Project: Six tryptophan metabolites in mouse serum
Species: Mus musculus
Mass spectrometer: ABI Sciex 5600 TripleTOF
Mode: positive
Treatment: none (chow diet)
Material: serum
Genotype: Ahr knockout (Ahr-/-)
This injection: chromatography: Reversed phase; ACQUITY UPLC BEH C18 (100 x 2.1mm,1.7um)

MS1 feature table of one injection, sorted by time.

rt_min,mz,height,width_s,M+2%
2.42,154.0830,1.3e3,10,-
2.42,577.9935,2.7e2,16,-
2.42,84.9588,7.8e1,36,-
2.42,56.9410,7.2e1,36,-
2.46,335.1257,4.5e2,36,-
2.46,194.1166,4.3e2,10,-
2.46,89.9399,3.7e2,10,-
2.46,427.1004,3.2e2,13,-
2.46,165.0544,3.0e2,8,-
2.46,302.1343,2.7e2,13,-
2.46,204.0586,2.0e2,23,-
2.46,384.2469,1.8e2,18,-
2.46,55.9335,1.4e2,13,-
2.46,56.1554,9.3e1,18,-
2.51,484.1185,2.5e2,26,-
2.51,147.0730,2.1e2,21,-
2.51,313.1419,1.8e2,21,-
2.51,249.1837,1.4e2,49,-
2.51,144.1032,1.4e2,18,-
2.55,221.0913,9.7e2,8,-
2.55,191.0811,7.9e2,13,-
2.55,203.0810,7.2e2,13,-
2.55,392.2868,1.2e2,54,-
2.55,133.9268,1.1e2,31,-
2.55,102.0904,8.1e1,26,-
2.55,115.9630,7.8e1,52,-
2.55,99.9688,6.1e1,36,-
2.59,189.1014,9.7e2,13,-
2.59,301.1397,2.4e2,13,-
2.59,143.9577,2.1e2,13,-
2.59,279.0949,2.0e2,16,-
2.59,130.0507,1.8e2,16,-
2.59,362.1414,1.6e2,23,-
2.59,75.0432,1.0e2,28,-
2.64,122.9632,2.4e2,34,-
2.64,180.1023,1.5e2,16,-
2.64,328.5873,1.4e2,10,-
2.64,124.9643,1.1e2,23,-
2.64,297.1450,5.3e1,21,-
2.68,141.0532,2.0e2,16,-
2.72,245.1494,1.2e3,8,-
2.72,239.0984,5.3e2,8,-
2.72,122.0952,2.1e2,10,-
2.72,139.0754,1.4e2,21,-
2.72,358.2004,1.1e2,21,-
2.72,341.0940,9.5e1,21,-
2.72,116.0708,7.6e1,21,-
2.72,156.9655,5.4e1,18,-
2.76,243.0836,9.3e2,13,-
2.76,354.1282,3.6e2,16,-
2.76,309.2042,8.8e1,18,-
2.76,332.0955,8.6e1,10,-
2.76,126.9647,4.4e1,13,-
2.81,136.0750,1.0e3,10,-
2.81,185.0802,4.4e2,13,-
2.81,174.0543,2.5e2,10,-
2.81,68.9931,1.3e2,28,-
2.81,361.2323,1.0e2,13,-
2.81,128.9499,6.8e1,16,-
2.81,288.9003,5.4e1,13,-
2.85,172.0958,2.3e2,16,-
2.85,212.0905,1.5e2,18,-
2.85,363.0337,1.2e2,13,-
2.85,195.9129,1.1e2,13,-
2.85,182.9848,9.9e1,13,-
2.85,162.1113,7.4e1,62,-
2.85,270.8898,7.3e1,16,-
2.85,128.9702,7.2e1,52,-
2.89,127.0725,6.0e2,10,-
2.89,182.0809,1.3e2,21,-
2.94,199.1071,5.8e2,13,-
2.98,77.0382,3.5e2,16,-
2.98,405.9858,3.3e2,16,-
2.98,91.0537,3.0e2,8,-
2.98,123.2703,2.6e2,8,-
2.98,118.0649,2.3e2,13,-
2.98,123.0527,7.9e1,16,-
2.98,404.8165,6.6e1,21,-
3.02,385.8282,2.2e2,26,-
3.02,262.8873,1.9e2,31,-
3.02,82.9954,1.6e2,10,-
3.02,127.0405,1.5e2,16,-
3.02,77.3437,1.3e2,18,-
3.02,413.2704,1.1e2,16,-
3.02,114.9698,1.1e2,52,-
3.02,60.0442,9.5e1,23,-
3.02,384.2436,8.1e1,10,-
3.02,61.0069,6.4e1,16,-
3.02,387.5691,5.9e1,10,-
3.02,83.9412,5.0e1,28,-
3.07,234.9463,3.9e2,21,-
3.07,61.0393,3.1e2,44,-
3.07,193.9202,2.8e2,26,-
3.07,346.1572,2.8e2,10,-
3.07,210.9232,2.4e2,28,-
3.07,163.0758,2.3e2,26,-
3.07,142.9609,2.0e2,21,-
3.07,159.9628,1.4e2,10,-
3.07,62.8650,1.1e2,44,-
3.07,131.9668,7.8e1,26,-
3.07,156.9631,7.6e1,60,-
3.07,110.9594,7.2e1,18,-
3.07,69.0445,3.8e1,26,-
3.11,169.0971,3.4e2,16,-
3.11,142.9383,2.6e2,34,-
3.11,284.8720,1.6e2,31,-
3.11,368.1437,1.3e2,8,-
3.11,167.9167,8.1e1,36,-
3.11,170.0975,5.9e1,26,-
3.15,373.1599,2.1e2,16,-
3.15,136.0618,1.3e2,10,-
3.15,136.9211,1.1e2,60,-
3.15,232.9048,1.1e2,13,-
3.15,436.3409,1.0e2,10,-
3.15,161.0162,6.8e1,16,-
3.15,294.8262,5.5e1,21,-
3.20,177.9475,1.6e2,49,-
3.20,382.8363,1.5e2,21,-
3.20,404.8217,1.1e2,16,-
3.20,306.8513,1.0e2,26,-
3.20,139.9625,9.2e1,23,-
3.20,426.7995,7.6e1,16,-
3.20,182.9832,7.1e1,13,-
3.20,367.8229,7.0e1,18,-
3.20,161.9685,5.3e1,16,-
3.24,130.9659,7.2e2,75,-
3.24,231.1331,4.6e2,10,-
3.24,473.1762,2.1e2,10,-
3.24,100.0756,1.6e2,10,-
3.24,385.8245,1.6e2,28,-
3.24,349.8144,1.5e2,10,-
3.24,313.8708,1.4e2,13,-
3.24,223.0634,1.3e2,13,-
3.24,391.7893,1.1e2,13,-
3.24,145.9542,9.5e1,34,-
3.24,128.9499,7.7e1,44,-
3.24,257.2486,7.5e1,16,-
3.24,386.8297,7.2e1,10,-
3.24,154.9894,5.9e1,36,-
3.24,80.0497,3.3e1,18,-
3.28,270.8892,9.3e1,26,-
3.28,384.3103,8.9e1,16,-
3.33,445.1211,6.7e1,21,-
3.37,168.0627,2.0e2,10,-
3.37,146.0806,1.2e2,16,-
3.37,195.9129,1.1e2,26,-
3.37,275.8887,9.3e1,16,-
3.37,309.2028,9.3e1,34,-
3.37,145.9297,6.8e1,44,-
3.37,84.0443,3.4e1,23,-
3.41,194.1170,6.3e2,16,-
3.41,204.1222,1.7e2,10,-
3.41,184.9835,7.4e1,23,-
3.41,245.0777,4.5e1,13,-
3.46,127.0725,1.3e3,10,-
3.46,53.0131,4.1e2,10,-
3.46,351.1233,2.0e2,10,-
3.46,204.0080,1.4e2,16,-
3.46,470.0724,9.2e1,18,-
3.50,160.0753,8.2e1,13,-
3.50,159.1139,6.0e1,18,-
3.50,98.9609,4.7e1,16,-
3.54,200.0345,2.0e2,13,-
3.54,183.0638,1.7e2,10,-
3.54,122.0958,1.4e2,16,-
3.54,355.1079,1.0e2,18,-
3.54,327.0729,8.6e1,10,-
3.54,179.1037,3.4e1,26,-
3.58,185.0800,6.4e2,16,-
3.58,141.0534,4.1e2,13,-
3.58,336.1297,2.3e2,28,-
3.58,130.0489,8.6e1,36,-
3.58,361.2320,7.0e1,34,-
3.58,280.0935,5.7e1,26,-
3.63,180.1016,3.7e2,13,-
3.63,178.0894,2.8e2,10,-
3.63,114.0902,1.6e2,13,-
3.63,149.0224,1.2e2,47,-
3.63,116.0699,8.5e1,41,-
3.67,279.1341,1.3e3,8,-
3.67,195.1216,9.4e2,10,-
3.67,155.0684,6.7e2,16,-
3.67,173.0794,3.0e2,13,-
3.67,234.9482,2.3e2,10,-
3.67,272.1222,1.3e2,16,-
3.67,332.0956,1.1e2,21,-
3.71,406.1662,7.5e2,13,-
3.71,255.1344,3.3e2,10,-
3.71,199.0951,2.1e2,23,-
3.71,53.8452,1.5e2,13,-
3.71,186.9554,1.3e2,18,-
3.71,249.1854,9.1e1,52,-
3.71,77.3422,7.2e1,21,-
3.76,167.0701,2.3e2,21,-
3.80,221.0909,1.1e3,23,-
3.80,243.0830,4.6e2,13,-
3.80,197.0788,3.9e2,16,-
3.80,193.9192,2.2e2,21,-
3.84,350.1399,1.1e3,10,-
3.84,98.9603,1.5e2,26,-
3.89,171.0628,5.5e2,10,-
3.89,157.0816,4.7e2,16,-
3.93,391.2840,4.3e2,117,-
3.93,62.8652,1.7e2,23,-
3.93,72.9367,1.5e2,52,-
4.06,247.1281,7.6e2,16,-
4.06,182.0822,6.4e2,10,-
4.06,271.1148,6.4e2,8,-
4.06,136.0749,5.8e2,16,-
4.06,213.1112,4.1e2,21,-
4.06,166.0850,1.8e2,18,-
4.06,127.0385,1.7e2,13,-
4.06,177.0902,1.7e2,13,-
4.06,179.0695,8.0e1,13,-
4.10,239.1488,1.0e3,10,-
4.10,177.9479,8.0e1,65,-
4.10,139.0753,6.8e1,36,-
4.15,239.0890,5.5e2,10,-
4.15,199.0957,4.2e2,10,-
4.15,181.0855,1.9e2,13,-
4.15,193.9207,1.4e2,65,-
4.15,195.9127,1.3e2,49,-
4.15,160.0753,1.3e2,13,-
4.15,436.3442,9.7e1,13,-
4.15,53.8441,8.1e1,52,-
4.15,130.0498,5.7e1,13,-
4.15,120.9685,5.7e1,16,-
4.19,225.0729,3.6e2,13,-
4.19,321.1517,2.5e2,13,-
4.19,121.0644,8.4e1,10,-
4.19,180.1014,7.5e1,13,-
4.19,98.9832,7.4e1,18,-
4.19,128.9695,4.8e1,41,-
4.19,275.8875,4.5e1,16,-
4.19,167.1060,3.8e1,13,-
4.23,194.0755,5.7e2,8,-
4.23,157.0826,3.2e2,10,-
4.23,142.9378,1.1e2,98,-
4.23,69.0098,4.7e1,21,-
4.28,141.0900,1.0e3,16,-
4.28,347.0378,8.2e2,10,-
4.28,95.0848,7.8e2,16,-
4.28,283.1275,5.9e2,13,-
4.28,249.0714,5.8e2,10,-
4.28,140.0676,5.7e2,26,-
4.28,245.0991,5.1e2,10,-
4.28,105.0687,4.1e2,10,-
4.28,190.0487,3.6e2,13,-
4.28,286.0140,3.5e2,8,-
4.28,134.0796,2.5e2,10,-
4.28,146.0595,1.8e2,10,-
4.28,297.1439,1.5e2,21,-
4.28,185.1150,1.4e2,23,-
4.28,102.0901,1.0e2,34,-
4.28,113.0601,1.0e2,21,-
4.28,129.0524,1.0e2,18,-
4.28,132.1016,9.4e1,18,-
4.28,108.0800,5.2e1,16,-
4.32,122.9632,4.0e2,218,-
4.32,313.1451,2.5e2,21,-
4.32,309.2020,1.6e2,18,-
4.32,371.1029,1.6e2,21,-
4.32,270.8905,8.6e1,16,-
4.36,262.8898,5.1e1,21,-
4.40,137.0587,9.6e2,13,-
4.40,155.0695,8.2e2,21,-
4.40,114.0903,5.9e2,10,-
4.40,127.0745,2.2e2,21,-
4.40,215.0877,2.1e2,10,-
4.40,291.1428,1.9e2,13,-
4.40,136.0710,1.7e2,13,-
4.40,332.0939,1.6e2,28,-
4.40,124.0857,7.5e1,39,-
4.40,55.0118,5.7e1,10,-
4.40,110.9594,5.6e1,39,-
4.40,356.2800,4.0e1,28,-
4.45,201.1094,4.1e2,10,-
4.45,68.9932,2.0e2,148,-
4.45,257.1470,1.2e2,31,-
4.45,77.9995,1.0e2,26,-
4.45,133.9270,1.0e2,31,-
4.45,204.1233,8.8e1,18,-
4.45,77.3426,8.0e1,21,-
4.45,145.9290,6.9e1,28,-
4.49,218.9692,5.4e2,13,-
4.49,234.9478,3.0e2,13,-
4.49,253.9798,2.6e2,13,-
4.49,205.0953,2.5e2,10,-
4.49,269.9511,1.6e2,13,-
4.49,436.3397,1.0e2,23,-
4.49,393.2957,9.6e1,39,-
4.49,355.1089,8.5e1,39,-
4.49,131.9687,7.2e1,21,-
4.49,136.9218,6.3e1,47,-
4.49,121.0635,4.7e1,16,-
4.53,211.0936,6.6e2,10,-
4.53,310.9784,1.6e2,10,-
4.53,261.1315,1.2e2,26,-
4.53,338.9206,1.2e2,16,-
4.53,165.9714,1.1e2,10,-
4.62,385.6107,6.8e1,16,-
4.66,55.0083,1.7e2,41,-
4.71,182.9618,8.2e1,52,-
4.75,527.2812,1.1e2,13,-
4.79,213.1099,4.3e2,13,-
4.79,137.0950,1.4e2,10,-
4.79,263.1387,1.4e2,21,-
4.79,310.1112,1.1e2,41,-
4.79,229.1030,8.4e1,31,-
4.79,232.9064,6.0e1,10,-
4.84,289.1263,6.0e2,16,-
4.84,253.1049,5.8e2,13,-
4.84,182.0804,1.8e2,16,-
4.84,195.1004,1.6e2,26,-
4.84,149.0228,1.3e2,62,-
4.84,233.9817,1.0e2,23,-
4.84,344.1801,5.3e1,23,-
4.88,283.1141,1.3e2,21,-
4.92,211.0937,1.2e3,8,-
4.92,257.0994,9.6e2,13,-
4.92,134.0593,7.6e2,13,-
4.92,308.9627,5.3e2,18,-
4.92,900.3121,5.0e2,10,-
4.92,132.0438,4.5e2,16,-
4.92,171.0999,4.4e2,34,-
4.92,890.3227,3.0e2,8,-
4.92,377.9297,2.4e2,23,-
4.92,175.0342,2.3e2,10,-
4.92,492.9714,2.2e2,13,-
4.92,214.0172,2.0e2,16,-
4.92,133.0508,1.8e2,16,-
4.92,335.1650,1.7e2,16,-
4.92,251.9639,9.7e1,13,-
4.92,148.0389,8.9e1,39,-
4.92,401.2063,8.1e1,21,-
4.92,153.0228,6.7e1,13,-
4.97,257.9808,1.0e3,18,-
4.97,239.0886,8.7e2,8,-
4.97,217.1057,6.3e2,10,-
4.97,232.9765,4.9e2,18,-
4.97,292.9911,2.7e2,16,-
4.97,384.3127,1.7e2,23,-
4.97,287.0790,1.5e2,10,-
4.97,243.1197,1.2e2,23,-
4.97,185.0807,1.1e2,54,-
4.97,231.0072,1.1e2,13,-
4.97,223.0945,8.6e1,57,-
5.01,144.1014,6.3e2,16,-
5.01,300.1817,2.0e2,10,-
5.01,116.1069,1.5e2,16,-
5.05,245.1363,7.8e2,16,-
5.05,124.9648,1.5e2,101,-
5.10,171.1125,4.7e2,13,-
5.10,207.0623,3.5e2,16,-
5.10,201.1129,2.8e2,26,-
5.10,137.0954,1.4e2,10,-
5.10,223.1532,9.6e1,21,-
5.10,81.9369,8.6e1,101,-
5.14,123.0799,3.1e2,13,-
5.14,169.0848,3.0e2,16,-
5.14,164.9196,2.4e2,26,-
5.14,190.9322,2.2e2,26,-
5.14,332.0958,2.0e2,26,-
5.14,167.0688,1.8e2,21,-
5.14,249.1846,1.6e2,28,-
5.14,307.0834,1.3e2,60,-
5.14,195.9110,1.3e2,34,-
5.14,245.0796,1.2e2,10,-
5.14,159.9636,1.1e2,23,-
5.14,305.1584,1.0e2,23,-
5.14,126.9638,9.0e1,23,-
5.14,98.9839,7.0e1,34,-
5.18,181.0875,1.4e2,28,-
5.18,315.1405,1.1e2,16,-
5.18,185.1158,1.1e2,36,-
5.18,310.1119,9.4e1,31,-
5.18,157.0838,7.0e1,34,-
5.22,299.0449,7.8e2,18,-
5.22,129.0526,1.4e2,28,-
5.27,319.1266,8.9e2,10,-
5.27,175.0344,2.9e2,10,-
5.27,114.0912,2.7e2,16,-
5.27,139.0755,1.6e2,16,-
5.27,55.0111,1.1e2,28,-
5.27,234.9476,9.2e1,13,-
5.27,371.3186,8.3e1,28,-
5.27,53.8442,6.8e1,34,-
5.31,241.1047,9.3e2,10,-
5.31,183.1009,4.8e2,10,-
5.31,366.1524,3.1e2,10,-
5.31,119.0860,1.5e2,49,-
5.31,392.2882,1.3e2,57,-
5.31,336.1330,1.3e2,18,-
5.31,275.1618,1.1e2,36,-
5.31,245.0753,9.4e1,18,-
5.31,145.9289,9.3e1,36,-
5.31,127.0749,8.7e1,36,-
5.35,236.9405,2.2e2,34,-
5.35,384.3088,2.1e2,18,-
5.35,299.1502,1.9e2,13,-
